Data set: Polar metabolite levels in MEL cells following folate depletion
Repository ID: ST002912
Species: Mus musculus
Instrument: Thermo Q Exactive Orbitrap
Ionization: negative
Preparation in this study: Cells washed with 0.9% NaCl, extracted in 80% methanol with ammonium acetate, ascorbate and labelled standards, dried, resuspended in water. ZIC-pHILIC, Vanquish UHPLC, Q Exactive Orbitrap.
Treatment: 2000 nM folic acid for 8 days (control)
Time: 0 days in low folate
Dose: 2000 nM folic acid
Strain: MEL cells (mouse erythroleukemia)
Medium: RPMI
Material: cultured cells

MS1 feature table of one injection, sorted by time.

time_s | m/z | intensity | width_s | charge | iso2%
258 | 110.036 | 2.4e4 | 10 | - | -
259 | 201.089 | 2.7e5 | 42 | - | -
259 | 134.062 | 1.4e5 | 31 | - | -
259 | 136.943 | 4.7e4 | 149 | - | -
259 | 311.297 | 4.5e4 | 189 | - | -
259 | 141.007 | 4.2e4 | 36 | - | -
259 | 188.112 | 3.7e4 | 37 | - | -
259 | 78.967 | 3.2e4 | 89 | - | -
259 | 118.958 | 3.1e4 | 117 | - | -
259 | 122.036 | 3.0e4 | 25 | - | -
259 | 198.078 | 2.8e4 | 13 | - | -
259 | 132.049 | 2.7e4 | 10 | - | -
259 | 169.124 | 2.7e4 | 16 | - | -
261 | 75.009 | 5.8e5 | 25 | - | -
261 | 156.944 | 1.0e5 | 169 | - | -
261 | 459.328 | 9.3e4 | 241 | 1 | -
261 | 371.976 | 4.7e4 | 19 | - | -
261 | 191.030 | 3.4e4 | 28 | - | -
261 | 275.169 | 3.3e4 | 23 | - | -
261 | 130.999 | 3.1e4 | 10 | - | -
261 | 219.088 | 3.0e4 | 13 | - | -
261 | 264.161 | 2.4e4 | 23 | - | -
262 | 103.004 | 4.1e5 | 26 | - | -
262 | 128.036 | 3.2e5 | 76 | - | -
262 | 133.016 | 8.3e4 | 10 | - | -
262 | 306.030 | 8.1e4 | 26 | - | -
262 | 258.147 | 6.2e4 | 39 | - | -
262 | 153.020 | 4.9e4 | 23 | - | -
262 | 316.027 | 3.9e4 | 89 | - | -
262 | 263.166 | 2.9e4 | 20 | - | -
262 | 293.140 | 2.6e4 | 12 | - | -
264 | 136.020 | 2.7e5 | 12 | - | -
264 | 153.995 | 3.8e4 | 12 | - | -
264 | 164.036 | 3.4e4 | 72 | - | -
264 | 187.135 | 2.8e4 | 64 | - | -
265 | 240.086 | 1.1e5 | 41 | - | -
265 | 322.078 | 4.6e4 | 44 | - | -
265 | 241.182 | 3.9e4 | 104 | - | -
265 | 738.513 | 2.8e4 | 7 | - | -
267 | 133.016 | 1.1e5 | 7 | - | -
267 | 349.243 | 5.0e4 | 195 | - | -
267 | 218.115 | 3.0e4 | 12 | - | -
267 | 139.976 | 2.9e4 | 38 | - | -
267 | 381.205 | 2.3e4 | 17 | - | -
268 | 200.003 | 1.5e5 | 22 | - | -
268 | 191.108 | 5.0e4 | 68 | - | -
268 | 257.925 | 4.5e4 | 168 | - | -
268 | 280.904 | 3.2e4 | 75 | - | -
268 | 126.020 | 2.8e4 | 15 | - | -
268 | 195.140 | 2.7e4 | 33 | - | -
268 | 254.699 | 2.3e4 | 19 | - | -
269 | 126.056 | 3.5e4 | 16 | - | -
269 | 373.973 | 2.3e4 | 12 | - | -
271 | 221.094 | 6.9e4 | 16 | - | -
271 | 229.145 | 2.9e4 | 38 | - | -
271 | 309.281 | 2.8e4 | 25 | - | -
272 | 96.978 | 5.0e5 | 45 | - | -
272 | 296.101 | 1.2e5 | 25 | - | -
272 | 248.081 | 6.3e4 | 19 | - | -
272 | 92.975 | 5.4e4 | 26 | - | -
272 | 94.985 | 4.9e4 | 38 | - | -
272 | 139.002 | 4.7e4 | 30 | - | -
272 | 196.011 | 3.9e4 | 130 | - | -
272 | 395.391 | 3.7e4 | 110 | - | -
272 | 94.956 | 3.6e4 | 202 | - | -
272 | 327.192 | 3.5e4 | 80 | - | -
272 | 181.088 | 3.1e4 | 31 | - | -
274 | 135.971 | 5.8e5 | 146 | - | -
274 | 243.082 | 5.8e5 | 36 | - | -
274 | 109.041 | 5.5e5 | 6 | - | -
274 | 122.968 | 5.5e5 | 244 | - | -
274 | 171.068 | 4.6e5 | 6 | - | -
274 | 148.052 | 4.5e5 | 9 | - | -
274 | 131.036 | 4.3e5 | 6 | - | -
274 | 136.020 | 4.1e5 | 17 | - | -
274 | 134.048 | 4.0e5 | 26 | - | -
274 | 159.068 | 3.9e5 | 6 | - | -
274 | 136.052 | 3.8e5 | 7 | - | -
274 | 175.063 | 3.3e5 | 10 | - | -
274 | 173.083 | 3.2e5 | 6 | - | -
274 | 157.052 | 2.9e5 | 6 | - | -
274 | 160.062 | 2.7e5 | 35 | - | -
274 | 134.036 | 2.6e5 | 7 | - | -
274 | 189.079 | 2.5e5 | 10 | - | -
274 | 168.053 | 2.4e5 | 16 | - | -
274 | 82.041 | 2.4e5 | 9 | - | -
274 | 120.057 | 2.1e5 | 7 | - | -
274 | 194.940 | 2.0e5 | 7 | - | -
274 | 279.086 | 2.0e5 | 17 | - | -
274 | 186.079 | 1.9e5 | 7 | - | -
274 | 147.067 | 1.9e5 | 17 | - | -
274 | 130.041 | 1.9e5 | 10 | - | -
274 | 161.047 | 1.9e5 | 6 | - | -
274 | 123.057 | 1.7e5 | 6 | - | -
274 | 216.089 | 1.7e5 | 7 | - | -
274 | 118.041 | 1.6e5 | 10 | - | -
274 | 173.958 | 1.6e5 | 6 | - | -
274 | 243.013 | 1.5e5 | 33 | - | -
274 | 187.063 | 1.5e5 | 6 | - | -
274 | 154.948 | 1.5e5 | 7 | - | -
274 | 124.052 | 1.3e5 | 6 | - | -
274 | 277.019 | 1.2e5 | 10 | - | -
274 | 95.025 | 1.2e5 | 9 | - | -
274 | 201.078 | 1.2e5 | 9 | - | -
274 | 206.047 | 1.1e5 | 85 | - | -
274 | 91.030 | 1.1e5 | 6 | - | -
274 | 164.058 | 1.1e5 | 13 | - | -
274 | 174.955 | 1.1e5 | 10 | - | -
274 | 83.025 | 1.0e5 | 6 | - | -
274 | 97.041 | 9.9e4 | 6 | - | -
274 | 177.041 | 9.6e4 | 35 | - | -
274 | 236.079 | 9.4e4 | 9 | - | -
274 | 155.047 | 9.2e4 | 38 | - | -
274 | 219.015 | 9.1e4 | 100 | - | -
274 | 81.046 | 8.2e4 | 19 | - | -
274 | 213.078 | 8.1e4 | 9 | - | -
274 | 281.100 | 7.5e4 | 44 | - | -
274 | 141.067 | 6.8e4 | 4 | - | -
274 | 139.052 | 6.7e4 | 26 | - | -
274 | 252.074 | 6.3e4 | 22 | - | -
274 | 242.105 | 6.1e4 | 12 | - | -
274 | 281.152 | 6.1e4 | 44 | - | -
274 | 501.181 | 5.9e4 | 30 | - | -
274 | 129.014 | 5.9e4 | 23 | - | -
274 | 314.137 | 5.7e4 | 48 | - | -
274 | 421.045 | 5.6e4 | 7 | - | -
274 | 112.052 | 5.4e4 | 25 | - | -
274 | 226.109 | 5.0e4 | 92 | - | -
274 | 176.058 | 4.9e4 | 6 | - | -
274 | 250.037 | 4.8e4 | 22 | - | -
274 | 178.073 | 4.8e4 | 13 | - | -
274 | 197.083 | 4.3e4 | 58 | - | -
274 | 360.081 | 4.2e4 | 19 | - | -
274 | 212.166 | 4.0e4 | 92 | - | -
274 | 299.150 | 4.0e4 | 91 | - | -
275 | 515.197 | 7.8e4 | 20 | - | -
275 | 77.970 | 4.6e4 | 175 | - | -
275 | 137.987 | 4.5e4 | 159 | - | -
275 | 94.950 | 3.9e4 | 45 | - | -
275 | 323.151 | 3.5e4 | 16 | - | -
277 | 130.932 | 3.8e5 | 75 | - | -
277 | 358.065 | 8.6e4 | 15 | - | -
277 | 144.103 | 7.4e4 | 22 | - | -
277 | 455.161 | 5.0e4 | 30 | - | -
277 | 325.005 | 4.1e4 | 30 | - | -
278 | 390.092 | 4.8e4 | 13 | - | -
278 | 281.177 | 3.3e4 | 28 | - | -
278 | 303.201 | 3.0e4 | 17 | - | -
278 | 164.036 | 2.9e4 | 7 | - | -
280 | 380.020 | 1.3e5 | 22 | - | -
280 | 182.992 | 1.3e5 | 26 | - | -
280 | 210.987 | 1.2e5 | 19 | - | -
280 | 192.043 | 6.1e4 | 90 | - | -
280 | 443.070 | 4.6e4 | 25 | - | -
280 | 253.020 | 4.0e4 | 16 | - | -
280 | 94.957 | 3.4e4 | 19 | - | -
280 | 120.973 | 3.4e4 | 62 | - | -
280 | 145.087 | 3.4e4 | 46 | - | -
280 | 255.088 | 3.2e4 | 15 | - | -
280 | 178.994 | 3.0e4 | 10 | - | -
281 | 280.237 | 2.7e4 | 20 | - | -
281 | 146.083 | 2.3e4 | 9 | - | -
282 | 107.037 | 5.7e5 | 12 | - | -
282 | 106.041 | 5.5e5 | 6 | - | -
282 | 109.041 | 3.8e5 | 6 | - | -
282 | 121.052 | 3.7e5 | 9 | - | -
282 | 148.052 | 2.5e5 | 7 | - | -
282 | 163.063 | 2.4e5 | 6 | - | -
282 | 157.052 | 1.8e5 | 6 | - | -
282 | 159.067 | 1.8e5 | 6 | - | -
282 | 136.052 | 1.8e5 | 12 | - | -
282 | 175.063 | 1.5e5 | 9 | - | -
282 | 150.068 | 1.3e5 | 9 | - | -
282 | 134.036 | 1.3e5 | 12 | - | -
282 | 120.057 | 1.2e5 | 6 | - | -
282 | 125.901 | 1.2e5 | 32 | - | -
282 | 131.036 | 1.1e5 | 9 | - | -
282 | 202.074 | 8.2e4 | 7 | - | -
282 | 244.085 | 7.9e4 | 30 | - | -
282 | 113.036 | 7.5e4 | 80 | - | -
282 | 213.125 | 5.0e4 | 39 | - | -
282 | 186.041 | 5.0e4 | 23 | - | -
282 | 86.025 | 4.7e4 | 130 | - | -
282 | 300.988 | 4.1e4 | 14 | - | -
282 | 192.104 | 4.1e4 | 140 | - | -
282 | 185.013 | 3.5e4 | 22 | - | -
282 | 180.077 | 3.3e4 | 14 | - | -
282 | 263.166 | 3.2e4 | 16 | - | -
284 | 149.046 | 2.6e5 | 33 | - | -
284 | 411.043 | 1.5e5 | 23 | - | -
284 | 389.018 | 8.1e4 | 22 | - | -
284 | 250.979 | 6.2e4 | 30 | - | -
284 | 370.957 | 4.4e4 | 22 | - | -
284 | 316.027 | 3.9e4 | 25 | - | -
284 | 193.088 | 3.5e4 | 178 | - | -
284 | 255.125 | 3.3e4 | 10 | - | -
284 | 316.951 | 3.0e4 | 13 | - | -
284 | 210.114 | 2.9e4 | 7 | - | -
284 | 296.991 | 2.8e4 | 38 | - | -
284 | 91.040 | 2.5e4 | 20 | - | -
